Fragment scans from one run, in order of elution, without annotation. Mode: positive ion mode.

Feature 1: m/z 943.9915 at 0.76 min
#Product m/z | relative abundance
353.3851 | 0.23
406.2605 | 0.25
496.1158 | 0.04
584.7633 | 0.18
664.4589 | 0.17
669.5983 | 0.07
717.1906 | 0.13
748.0746 | 0.21
811.5013 | 0.36
813.0764 | 0.54
837.2482 | 0.21
891.7224 | 0.27
943.9835 | 1.00

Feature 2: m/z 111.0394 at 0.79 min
#Product m/z | relative abundance
76.2990 | 0.26
89.5109 | 0.36
96.0081 | 0.27
98.5116 | 1.00
99.0103 | 0.36
99.5164 | 0.36

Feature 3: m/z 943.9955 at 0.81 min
#Product m/z | relative abundance
210.0490 | 0.18
399.1557 | 0.11
456.8316 | 0.11
474.8990 | 0.13
654.9365 | 0.13
664.7717 | 0.16
700.9345 | 0.12
717.8616 | 0.18
727.6579 | 0.13
811.5467 | 0.13
843.0449 | 0.13
880.7740 | 0.15
883.8328 | 0.12
943.9940 | 1.00

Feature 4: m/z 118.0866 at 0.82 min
#Product m/z | relative abundance
100.0486 | 0.18
118.0869 | 1.00

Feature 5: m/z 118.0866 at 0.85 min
#Product m/z | relative abundance
99.9472 | 0.18
118.0875 | 1.00

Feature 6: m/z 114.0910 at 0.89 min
#Product m/z | relative abundance
102.9626 | 0.06
114.0934 | 1.00

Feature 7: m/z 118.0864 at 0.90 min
#Product m/z | relative abundance
105.0121 | 0.16
113.9629 | 0.15
118.0877 | 1.00

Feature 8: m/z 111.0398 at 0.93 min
#Product m/z | relative abundance
87.0047 | 0.31
89.5090 | 0.35
90.5048 | 0.28
90.5266 | 0.37
96.5093 | 0.30
97.0295 | 0.25
98.5122 | 1.00
108.5328 | 0.34

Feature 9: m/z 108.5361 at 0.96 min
#Product m/z | relative abundance
90.9441 | 0.79
92.0393 | 0.54
96.0061 | 0.88
98.0189 | 1.00

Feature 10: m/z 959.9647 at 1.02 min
#Product m/z | relative abundance
339.0378 | 0.14
343.9753 | 0.20
413.9416 | 0.16
584.4461 | 0.19
603.0026 | 0.10
616.8719 | 0.16
733.1110 | 0.12
756.7503 | 0.09
807.7850 | 0.11
809.0172 | 0.15
825.9777 | 0.10
863.5667 | 0.14
957.9098 | 0.12
959.9590 | 1.00

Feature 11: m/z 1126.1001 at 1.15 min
#Product m/z | relative abundance
146.0659 | 0.32
188.0727 | 0.28
205.0972 | 1.00
206.0945 | 0.22
227.0857 | 0.24
433.9389 | 0.18
642.9039 | 0.15
716.0566 | 0.19
768.8286 | 0.24
783.8668 | 0.21
887.6126 | 0.34
921.9988 | 0.34
923.0286 | 0.17
1081.9768 | 0.25

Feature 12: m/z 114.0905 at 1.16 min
#Product m/z | relative abundance
91.5422 | 0.43
114.0911 | 1.00

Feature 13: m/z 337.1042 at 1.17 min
#Product m/z | relative abundance
85.0997 | 0.45
101.0052 | 1.00
237.0423 | 0.92
279.0516 | 0.72
296.8712 | 0.83
304.9160 | 0.83
334.8339 | 0.88
335.2087 | 0.55

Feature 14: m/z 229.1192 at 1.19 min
#Product m/z | relative abundance
115.0840 | 0.53
118.0861 | 0.88
132.1045 | 0.61
146.9635 | 0.64
149.0587 | 0.92
151.0645 | 0.62
173.1347 | 0.58
182.9859 | 0.69
183.1115 | 1.00
194.9593 | 0.32
211.0961 | 0.18
211.1278 | 0.65
213.1895 | 0.74
224.1357 | 1.00

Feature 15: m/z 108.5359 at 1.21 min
#Product m/z | relative abundance
87.0029 | 0.31
97.5275 | 0.21
98.5115 | 1.00
104.6884 | 0.05

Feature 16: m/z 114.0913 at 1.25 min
#Product m/z | relative abundance
114.0054 | 0.32
114.0933 | 1.00

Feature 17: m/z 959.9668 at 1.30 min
#Product m/z | relative abundance
299.0023 | 0.15
355.1213 | 0.16
444.9868 | 0.12
455.8633 | 0.19
479.8070 | 0.11
546.0922 | 0.11
569.7471 | 0.20
704.0695 | 0.14
766.8625 | 0.13
817.0549 | 0.12
867.8189 | 0.12
869.9578 | 0.11
912.8188 | 0.14
959.9633 | 1.00

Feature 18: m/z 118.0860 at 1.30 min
#Product m/z | relative abundance
118.0862 | 1.00

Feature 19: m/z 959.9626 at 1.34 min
#Product m/z | relative abundance
317.2469 | 0.35
435.0454 | 0.31
465.9006 | 0.20
555.0757 | 0.41
660.1918 | 0.30
660.7282 | 0.14
663.9565 | 0.10
755.2249 | 0.24
819.0331 | 0.20
832.3312 | 0.23
858.8058 | 0.35
897.8885 | 0.24
957.9831 | 0.06
959.9687 | 1.00

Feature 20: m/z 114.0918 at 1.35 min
#Product m/z | relative abundance
97.0647 | 0.32
114.0912 | 1.00

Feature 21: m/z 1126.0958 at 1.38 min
#Product m/z | relative abundance
188.0720 | 0.46
189.0721 | 0.19
205.0972 | 1.00
206.0946 | 0.23
264.0722 | 0.18
265.0131 | 0.29
432.0445 | 0.23
515.1440 | 0.27
524.7493 | 0.21
789.9789 | 0.25
838.9571 | 0.31
922.0160 | 0.34
922.9993 | 0.19
924.0118 | 0.18

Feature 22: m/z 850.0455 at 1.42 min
#Product m/z | relative abundance
323.9135 | 0.20
365.9883 | 0.28
405.0191 | 0.21
411.9740 | 0.20
413.1126 | 0.25
510.9788 | 0.23
543.9662 | 0.32
561.6191 | 0.22
593.8839 | 0.22
640.5522 | 0.22
675.9743 | 0.33
807.4794 | 0.23
807.9907 | 1.00
808.9805 | 0.31

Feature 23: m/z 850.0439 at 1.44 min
#Product m/z | relative abundance
125.0274 | 0.47
152.0557 | 0.43
250.1941 | 0.41
265.0131 | 0.34
290.9278 | 0.46
506.9649 | 0.34
523.9435 | 0.43
563.9819 | 0.43
568.9547 | 0.43
588.6682 | 0.35
635.9870 | 0.42
807.9985 | 1.00
848.0620 | 0.35
850.0373 | 0.41

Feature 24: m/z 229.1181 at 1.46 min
#Product m/z | relative abundance
86.0984 | 0.67
105.0344 | 0.49
115.0861 | 0.82
118.0880 | 1.00
125.9850 | 0.84
138.0908 | 0.50
149.0567 | 0.79
159.9695 | 0.86
168.1283 | 0.64
177.9837 | 0.59
181.9519 | 0.59
183.1084 | 0.78
210.1554 | 0.51
211.1133 | 0.72

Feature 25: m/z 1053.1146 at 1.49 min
#Product m/z | relative abundance
114.1077 | 0.90
115.1054 | 0.41
129.0511 | 1.00
130.0583 | 0.33
132.1167 | 0.82
178.0580 | 0.27
249.0885 | 0.40
493.0915 | 0.27
537.9371 | 0.36
790.9736 | 0.29
921.8315 | 0.27
923.1297 | 0.30
942.4184 | 0.33
943.9827 | 0.30

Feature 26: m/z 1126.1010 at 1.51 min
#Product m/z | relative abundance
188.0709 | 0.54
205.0958 | 1.00
205.1398 | 0.25
206.1034 | 0.22
249.0761 | 0.15
399.3305 | 0.24
589.1125 | 0.15
604.9960 | 0.16
789.9883 | 0.15
826.2579 | 0.16
883.5966 | 0.16
920.8729 | 0.19
922.0104 | 0.49
1013.1289 | 0.20

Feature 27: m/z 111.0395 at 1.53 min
#Product m/z | relative abundance
74.9696 | 0.32
87.0037 | 0.87
97.0236 | 0.92
102.0308 | 1.00

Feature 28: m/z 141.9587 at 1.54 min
#Product m/z | relative abundance
82.0252 | 0.89
95.0909 | 0.57
97.0686 | 0.96
114.0967 | 1.00
125.0964 | 0.59

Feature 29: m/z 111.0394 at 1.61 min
#Product m/z | relative abundance
76.9987 | 0.57
78.0014 | 0.92
87.0067 | 1.00
96.0100 | 0.64
99.0134 | 0.67
102.0389 | 0.33

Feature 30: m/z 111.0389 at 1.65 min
#Product m/z | relative abundance
88.0368 | 0.28
89.5109 | 0.17
90.5275 | 0.27
98.5125 | 1.00
98.6833 | 0.10
99.2093 | 0.09
99.5303 | 0.20
100.5284 | 0.39
105.0182 | 0.40
108.5362 | 0.59

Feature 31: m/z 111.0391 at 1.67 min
#Product m/z | relative abundance
89.5052 | 0.37
98.5140 | 0.46
99.0151 | 1.00
99.5316 | 0.55
105.0141 | 0.37
105.5138 | 0.40
108.5410 | 0.33

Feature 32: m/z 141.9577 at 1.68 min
#Product m/z | relative abundance
85.0667 | 0.75
97.0636 | 0.90
102.9707 | 0.87
106.9624 | 0.92
111.0447 | 0.66
111.9032 | 0.82
116.9813 | 1.00
122.9710 | 0.52
125.0964 | 0.69

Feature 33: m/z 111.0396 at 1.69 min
#Product m/z | relative abundance
79.0160 | 0.43
87.0028 | 0.74
91.0294 | 0.76
96.0139 | 1.00
97.0158 | 0.41
97.0340 | 0.98
99.0134 | 0.33

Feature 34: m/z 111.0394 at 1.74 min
#Product m/z | relative abundance
74.9779 | 0.97
75.0212 | 0.13
88.0219 | 0.81
99.0166 | 1.00

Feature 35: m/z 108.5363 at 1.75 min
#Product m/z | relative abundance
82.5698 | 0.04
87.0054 | 0.32
97.5157 | 0.54
98.5118 | 1.00
98.5411 | 0.13

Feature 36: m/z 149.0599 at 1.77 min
#Product m/z | relative abundance
107.9496 | 0.80
130.0154 | 0.83
130.9646 | 1.00

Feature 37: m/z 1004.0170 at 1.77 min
#Product m/z | relative abundance
313.2059 | 0.23
503.3373 | 0.21
688.7775 | 0.31
701.1768 | 0.32
709.2380 | 0.21
779.8820 | 0.23
794.7360 | 0.25
798.7930 | 0.25
814.0292 | 0.27
853.7979 | 0.36
876.1373 | 0.22
910.7901 | 0.28
943.9919 | 1.00
944.9806 | 0.26

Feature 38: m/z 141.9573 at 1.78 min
#Product m/z | relative abundance
111.0406 | 1.00
114.0904 | 1.00
123.0438 | 0.76
125.0965 | 0.72

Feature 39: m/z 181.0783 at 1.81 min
#Product m/z | relative abundance
97.9521 | 0.41
97.9672 | 1.00
100.9355 | 0.38
122.0624 | 0.47
124.0517 | 0.55
131.9745 | 0.29
139.0458 | 0.49
139.9592 | 0.43
139.9851 | 0.39
147.0770 | 0.47
159.9637 | 0.49
162.0056 | 0.46
165.0598 | 0.36
181.0818 | 0.90

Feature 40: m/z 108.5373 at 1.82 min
#Product m/z | relative abundance
87.0079 | 0.73
87.2014 | 0.34
88.5095 | 0.54
89.5091 | 0.43
90.9499 | 0.44
92.2742 | 0.38
97.5138 | 0.49
98.5140 | 1.00
99.5145 | 0.13
99.5760 | 0.11

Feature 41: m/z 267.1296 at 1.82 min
#Product m/z | relative abundance
115.9624 | 0.08
117.0976 | 0.32
134.1023 | 0.23
170.1010 | 0.04
184.9923 | 0.33
185.1194 | 0.33
209.1167 | 0.33
251.1828 | 0.32
267.1259 | 1.00

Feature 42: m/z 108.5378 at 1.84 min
#Product m/z | relative abundance
78.0033 | 0.84
81.0685 | 0.56
96.0160 | 0.53
98.0111 | 0.81
98.8988 | 0.50
106.0189 | 1.00

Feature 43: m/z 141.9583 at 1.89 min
#Product m/z | relative abundance
83.0202 | 0.46
97.0667 | 1.00
100.9094 | 0.46
123.0460 | 0.35
124.0890 | 0.46
125.1031 | 0.46

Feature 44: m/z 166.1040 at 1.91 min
#Product m/z | relative abundance
131.0669 | 1.00
140.9509 | 0.52
145.0347 | 0.59

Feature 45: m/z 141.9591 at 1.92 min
#Product m/z | relative abundance
79.0230 | 0.83
88.0219 | 0.57
97.0635 | 1.00
98.9579 | 0.57
102.0308 | 0.87
123.0834 | 0.56
124.9696 | 0.49
125.0941 | 0.63

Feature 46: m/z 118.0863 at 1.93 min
#Product m/z | relative abundance
102.0489 | 0.20
118.0858 | 1.00

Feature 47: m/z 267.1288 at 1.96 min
#Product m/z | relative abundance
115.0755 | 0.28
129.1283 | 0.32
203.1600 | 0.33
240.0114 | 0.52
244.8741 | 0.24
250.1282 | 0.38
251.1825 | 0.36
267.1315 | 1.00

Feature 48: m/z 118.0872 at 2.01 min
#Product m/z | relative abundance
99.5541 | 0.28
118.0866 | 1.00

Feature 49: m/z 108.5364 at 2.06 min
#Product m/z | relative abundance
90.9498 | 0.23
96.0100 | 0.38
98.5123 | 1.00

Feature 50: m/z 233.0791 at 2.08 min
#Product m/z | relative abundance
125.1008 | 0.82
137.1022 | 0.09
146.0444 | 0.76
153.0846 | 1.00
180.9692 | 0.81
190.0389 | 0.51
204.0222 | 0.37

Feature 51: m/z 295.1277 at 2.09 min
#Product m/z | relative abundance
84.0449 | 0.30
120.0799 | 0.97
130.0493 | 0.32
136.0753 | 0.28
150.0718 | 0.32
151.0694 | 0.29
166.0879 | 1.00
231.0453 | 0.30
241.1399 | 0.31
249.1042 | 0.38
259.1560 | 0.37
278.1028 | 0.38
279.0949 | 0.40
295.1317 | 0.79

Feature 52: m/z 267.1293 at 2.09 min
#Product m/z | relative abundance
107.0838 | 0.36
111.0825 | 0.34
120.0783 | 0.30
121.0825 | 0.21
173.0929 | 0.49
179.1580 | 0.40
240.0114 | 0.29
267.1319 | 1.00

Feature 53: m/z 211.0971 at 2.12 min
#Product m/z | relative abundance
84.9586 | 0.34
97.0667 | 0.34
104.0711 | 0.37
106.0332 | 0.31
135.0384 | 0.38
149.0569 | 0.46
151.0988 | 0.52
162.0040 | 0.45
165.1695 | 0.54
170.0205 | 0.09
195.1192 | 1.00

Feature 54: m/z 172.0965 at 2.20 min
#Product m/z | relative abundance
109.1030 | 0.78
113.0564 | 0.55
114.0966 | 0.70
128.1069 | 0.96
132.0039 | 1.00
144.1001 | 0.74
153.8800 | 0.36
155.1105 | 0.75
162.9871 | 0.59
172.0925 | 0.75

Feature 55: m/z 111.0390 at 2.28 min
#Product m/z | relative abundance
88.0257 | 0.79
90.0081 | 0.45
97.0267 | 0.44
99.0124 | 1.00
99.0807 | 0.09
108.0198 | 0.40

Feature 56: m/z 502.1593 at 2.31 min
#Product m/z | relative abundance
140.0649 | 0.24
169.0473 | 0.24
207.0805 | 0.23
241.1638 | 0.31
261.0251 | 0.29
267.1339 | 0.27
281.0812 | 0.25
283.1179 | 0.32
317.0818 | 0.41
326.1141 | 0.28
337.1918 | 0.37
341.1605 | 0.25
499.9399 | 0.27
502.1596 | 1.00

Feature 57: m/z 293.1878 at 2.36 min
#Product m/z | relative abundance
102.0931 | 0.61
103.0998 | 0.66
110.0686 | 0.47
183.1445 | 0.38
193.1356 | 1.00
220.0238 | 0.39
237.0302 | 0.48
241.1460 | 0.40
248.2672 | 0.40
250.9368 | 0.49
263.1330 | 0.41
275.0711 | 0.47
282.0862 | 0.55
293.1885 | 0.61

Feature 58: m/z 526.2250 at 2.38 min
#Product m/z | relative abundance
184.0658 | 0.46
195.1036 | 0.42
211.0749 | 0.90
212.0764 | 1.00
229.1154 | 0.37
232.0858 | 0.39
233.0909 | 0.37
236.0885 | 0.34
237.0882 | 0.36
249.0853 | 0.61
298.1709 | 0.34
311.1246 | 0.47
339.1402 | 0.37
347.1478 | 0.34

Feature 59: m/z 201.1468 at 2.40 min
#Product m/z | relative abundance
86.1003 | 0.57
101.0613 | 0.43
106.0168 | 0.04
115.9794 | 0.32
140.0531 | 0.40
140.1096 | 0.35
141.0949 | 0.47
141.9368 | 0.43
146.0420 | 0.35
173.2107 | 0.18
175.1179 | 0.29
177.9765 | 1.00
183.1339 | 0.78
199.1760 | 0.04

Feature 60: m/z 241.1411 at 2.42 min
#Product m/z | relative abundance
89.0638 | 0.38
99.0826 | 0.27
123.1298 | 0.43
129.0651 | 0.33
132.1022 | 0.30
168.1335 | 0.25
197.1192 | 0.31
199.0666 | 0.29
207.1462 | 0.44
222.1195 | 0.37
225.1190 | 0.40
231.0665 | 0.49
239.0330 | 0.24
241.1414 | 1.00

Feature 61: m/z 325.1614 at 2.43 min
#Product m/z | relative abundance
113.1410 | 0.75
115.0777 | 0.97
116.0714 | 0.63
139.0504 | 0.78
165.0826 | 0.85
175.1100 | 0.76
176.0742 | 0.66
187.0092 | 0.87
245.0701 | 1.00
249.0666 | 0.90
285.2708 | 0.75
285.2996 | 0.69
323.1911 | 0.78
325.1566 | 0.73

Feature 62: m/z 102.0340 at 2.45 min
#Product m/z | relative abundance
88.0237 | 1.00
90.0137 | 0.31
90.5256 | 0.35
99.5313 | 0.45

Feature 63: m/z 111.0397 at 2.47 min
#Product m/z | relative abundance
87.0047 | 0.28
88.0238 | 0.35
96.0128 | 0.46
99.0134 | 1.00
100.9454 | 0.45

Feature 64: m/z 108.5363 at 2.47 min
#Product m/z | relative abundance
98.0110 | 0.21
98.5122 | 1.00
98.5295 | 0.27
98.6833 | 0.11
99.3717 | 0.15

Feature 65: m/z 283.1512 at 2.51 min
#Product m/z | relative abundance
99.0431 | 0.30
125.1009 | 0.47
143.1021 | 0.40
149.1357 | 0.45
163.0360 | 0.30
190.0801 | 0.38
195.0760 | 0.45
200.9813 | 0.31
225.1131 | 0.32
247.2441 | 0.30
265.0942 | 0.52
265.1404 | 0.32
266.1375 | 0.29
283.1517 | 1.00

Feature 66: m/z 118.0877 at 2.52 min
#Product m/z | relative abundance
98.9580 | 0.28
101.0014 | 0.34
118.0887 | 1.00

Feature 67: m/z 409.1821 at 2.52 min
#Product m/z | relative abundance
97.0275 | 0.49
136.0754 | 1.00
140.0697 | 0.46
175.0759 | 0.61
179.1102 | 0.41
195.0649 | 0.50
229.1579 | 0.39
237.2324 | 0.43
278.1629 | 0.97
283.0846 | 0.46
283.1782 | 0.51
355.1776 | 0.37
388.3436 | 0.48
409.1823 | 0.82

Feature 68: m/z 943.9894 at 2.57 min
#Product m/z | relative abundance
197.0829 | 0.37
207.0689 | 0.31
323.7882 | 0.52
388.0494 | 0.38
423.1243 | 0.35
467.2188 | 0.38
535.1189 | 0.57
578.0904 | 0.32
600.9536 | 0.39
642.7981 | 0.36
670.9154 | 0.32
699.2402 | 0.32
789.9954 | 0.32
943.9950 | 1.00

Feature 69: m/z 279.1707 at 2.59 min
#Product m/z | relative abundance
86.0984 | 1.00
86.1150 | 0.28
87.0974 | 0.32
149.0229 | 0.36
149.0944 | 0.32
150.0255 | 0.32
166.0878 | 0.32
199.1086 | 0.45
219.0518 | 0.27
225.1159 | 0.40
243.1661 | 0.27
261.1407 | 0.30
270.1412 | 0.30
279.1730 | 0.60

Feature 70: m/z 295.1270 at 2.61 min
#Product m/z | relative abundance
93.9776 | 0.16
133.0545 | 0.14
139.0532 | 0.28
151.1160 | 0.19
157.9909 | 0.15
163.0470 | 0.13
177.0727 | 0.18
234.1044 | 0.08
241.0690 | 0.12
258.1842 | 0.15
259.1689 | 0.19
261.0927 | 0.12
293.1389 | 0.17
295.1306 | 1.00

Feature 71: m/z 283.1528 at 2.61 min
#Product m/z | relative abundance
97.0256 | 0.52
115.0919 | 0.88
121.1022 | 1.00
151.0766 | 0.81
155.0859 | 0.59
167.1786 | 0.84
171.0772 | 0.69
177.1415 | 0.49
193.0627 | 0.96
216.9270 | 0.89
239.1745 | 0.70
265.1349 | 0.75
266.1050 | 0.75

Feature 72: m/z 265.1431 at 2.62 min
#Product m/z | relative abundance
97.0687 | 0.98
124.0802 | 0.52
130.0970 | 0.73
175.0706 | 0.85
176.0584 | 0.91
187.0718 | 0.94
205.1113 | 1.00
209.9309 | 0.64
215.0309 | 0.89
226.8074 | 0.88
231.1179 | 0.79
231.1633 | 0.68
247.1472 | 0.64
249.1106 | 0.67

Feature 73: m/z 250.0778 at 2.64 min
#Product m/z | relative abundance
121.0847 | 0.54
133.0866 | 0.65
143.1044 | 0.51
168.1181 | 1.00
173.0773 | 0.52
181.0201 | 0.75
184.9975 | 0.46
193.0642 | 0.74
201.0067 | 0.44
211.0037 | 0.37
224.0495 | 0.64
232.9256 | 0.51
233.2322 | 0.52
237.0242 | 0.79

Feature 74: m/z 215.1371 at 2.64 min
#Product m/z | relative abundance
81.0738 | 0.24
111.0783 | 0.23
114.0903 | 0.23
127.0764 | 0.26
151.1086 | 0.27
154.1228 | 1.00
172.1297 | 0.59
173.0956 | 0.27
173.1400 | 0.25
197.0718 | 0.30
198.1281 | 0.25
198.1617 | 0.29
199.1003 | 0.26
215.1350 | 0.51

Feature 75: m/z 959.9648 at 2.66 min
#Product m/z | relative abundance
257.0769 | 0.43
276.0811 | 0.51
287.1327 | 0.40
310.1840 | 0.41
334.1616 | 0.43
339.1807 | 0.55
378.1513 | 0.55
399.1239 | 0.44
413.0685 | 0.44
473.1765 | 0.49
498.5054 | 0.66
501.1587 | 0.48
527.1705 | 1.00
627.0651 | 0.46

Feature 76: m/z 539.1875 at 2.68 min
#Product m/z | relative abundance
87.0473 | 0.40
119.0870 | 0.40
161.0565 | 0.44
175.0653 | 0.53
176.0583 | 0.43
195.0982 | 0.45
197.0941 | 0.43
244.9114 | 0.51
313.1670 | 0.66
334.2088 | 0.47
365.1484 | 0.42
452.1357 | 0.41
470.1024 | 0.48
539.1860 | 1.00

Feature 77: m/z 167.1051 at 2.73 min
#Product m/z | relative abundance
83.0528 | 0.92
87.0492 | 0.89
89.0600 | 0.95
138.0559 | 0.25
139.9872 | 0.71
147.9871 | 0.87
148.9682 | 0.73
149.1138 | 1.00
151.0059 | 0.83
151.0997 | 0.94

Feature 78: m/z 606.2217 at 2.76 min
#Product m/z | relative abundance
134.0653 | 0.44
179.0781 | 0.49
195.0648 | 0.43
227.1667 | 0.41
257.1373 | 0.44
288.0697 | 0.46
297.0392 | 0.73
299.2050 | 0.46
323.2269 | 0.47
379.1143 | 0.54
567.4099 | 0.42
588.0317 | 0.53
591.2756 | 0.45
606.2266 | 1.00

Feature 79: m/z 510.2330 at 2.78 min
#Product m/z | relative abundance
85.0319 | 0.53
137.0580 | 0.47
140.0696 | 0.33
145.0515 | 0.47
145.0706 | 0.34
167.0706 | 0.34
181.0522 | 0.37
267.1544 | 1.00
313.1389 | 0.36
317.1442 | 0.62
319.1477 | 0.40
361.1253 | 0.35
394.2182 | 0.38
420.1202 | 0.34

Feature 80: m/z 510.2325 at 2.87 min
#Product m/z | relative abundance
140.0650 | 0.35
222.0692 | 0.35
227.0830 | 0.44
238.0936 | 0.41
267.1577 | 1.00
268.0999 | 0.35
268.1576 | 0.35
271.1356 | 0.37
277.1266 | 0.97
277.1722 | 0.37
295.1311 | 0.54
313.1418 | 0.76
314.1389 | 0.57
510.2291 | 0.41

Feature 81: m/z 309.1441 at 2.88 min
#Product m/z | relative abundance
109.0637 | 0.05
110.9737 | 0.05
120.0785 | 0.06
122.0756 | 0.04
139.0494 | 0.17
159.8907 | 0.05
169.0487 | 0.04
220.0645 | 0.07
238.0791 | 0.13
239.0799 | 0.07
291.1303 | 0.09
293.1581 | 0.05
307.1091 | 0.08
309.1437 | 1.00

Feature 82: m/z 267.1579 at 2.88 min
#Product m/z | relative abundance
83.0493 | 0.19
83.0855 | 0.16
86.0949 | 0.21
94.0721 | 0.18
141.0903 | 0.15
167.0374 | 0.18
167.1093 | 0.14
218.0294 | 0.15
223.1445 | 0.21
231.1755 | 0.16
249.1150 | 0.19
249.1485 | 0.15
251.1796 | 0.16
267.1578 | 1.00

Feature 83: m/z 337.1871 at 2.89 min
#Product m/z | relative abundance
151.0941 | 0.11
156.1427 | 0.13
182.1212 | 0.14
192.1111 | 0.10
233.0715 | 0.13
248.0890 | 0.13
277.1564 | 0.12
277.2286 | 0.19
278.1960 | 0.13
281.2315 | 0.13
311.1373 | 0.10
317.1978 | 0.12
318.1828 | 0.10
337.1864 | 1.00

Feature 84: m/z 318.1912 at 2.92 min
#Product m/z | relative abundance
133.0683 | 0.38
141.0903 | 0.32
144.0764 | 0.35
149.0605 | 0.40
151.0428 | 0.32
159.0848 | 0.32
163.0711 | 0.33
177.0596 | 0.51
241.0136 | 0.31
265.1482 | 1.00
285.0481 | 0.38
293.1703 | 0.38
305.0901 | 0.37
318.1898 | 0.47

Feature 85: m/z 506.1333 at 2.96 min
#Product m/z | relative abundance
100.0447 | 0.67
135.0778 | 0.59
149.1600 | 0.68
165.1287 | 0.63
181.0523 | 0.62
191.1421 | 0.58
209.1551 | 0.56
210.1573 | 1.00
211.1627 | 0.80
306.8217 | 0.70
315.1051 | 0.62
332.1044 | 0.69
353.7180 | 0.59
361.9949 | 0.58

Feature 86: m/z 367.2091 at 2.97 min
#Product m/z | relative abundance
95.0328 | 0.34
158.1159 | 0.48
182.1024 | 0.29
201.1279 | 0.43
207.1178 | 0.31
215.9911 | 0.36
218.1307 | 0.32
221.0070 | 0.31
221.0277 | 0.33
244.0847 | 0.38
348.1969 | 0.31
365.1718 | 0.31
365.2079 | 0.31
367.2047 | 1.00

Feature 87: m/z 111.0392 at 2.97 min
#Product m/z | relative abundance
87.0050 | 0.75
88.0294 | 0.81
92.9379 | 0.57
97.0275 | 0.73
99.0134 | 1.00
99.0411 | 0.19
108.0198 | 0.74

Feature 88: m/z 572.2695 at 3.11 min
#Product m/z | relative abundance
167.0676 | 1.00
169.0472 | 0.20
179.0755 | 0.24
193.0889 | 0.23
228.1416 | 0.24
231.0332 | 0.21
269.1880 | 0.28
307.1628 | 0.27
309.1519 | 0.24
349.1971 | 0.22
395.1503 | 0.22
405.1891 | 0.23
406.1917 | 0.21
531.3091 | 0.21

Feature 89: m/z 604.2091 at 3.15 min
#Product m/z | relative abundance
182.0461 | 0.22
206.0949 | 0.22
207.0835 | 0.18
209.0864 | 0.15
217.0911 | 0.20
265.1461 | 0.17
307.1526 | 0.15
365.1374 | 0.14
409.0705 | 0.17
441.1509 | 0.27
446.0781 | 0.20
600.6280 | 0.16
600.8960 | 0.14
604.2066 | 1.00

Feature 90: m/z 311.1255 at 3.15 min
#Product m/z | relative abundance
85.0247 | 0.51
121.0476 | 0.63
154.0924 | 0.60
181.0871 | 0.62
183.0829 | 0.56
237.0871 | 0.94
241.1000 | 0.53
250.1598 | 0.57
263.1064 | 0.58
290.0879 | 0.61
293.1220 | 0.56
293.1704 | 0.52
295.1581 | 0.86
309.1740 | 1.00

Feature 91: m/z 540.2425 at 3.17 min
#Product m/z | relative abundance
137.0602 | 0.33
163.0739 | 0.31
171.0981 | 0.19
177.0897 | 1.00
181.0471 | 0.36
203.0865 | 0.20
221.1164 | 0.53
241.1309 | 0.19
276.1010 | 0.20
287.1281 | 0.22
288.1375 | 0.19
331.1585 | 0.28
343.1030 | 0.37
507.4984 | 0.20

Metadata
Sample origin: Homo sapiens
Mass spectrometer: maXis
Clinical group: healthy
Method: C18 positive ESI, maXis Q-TOF
Treatment: common beauty products applied
Time: week 5.5
Material: skin swab, Foot
Dataset: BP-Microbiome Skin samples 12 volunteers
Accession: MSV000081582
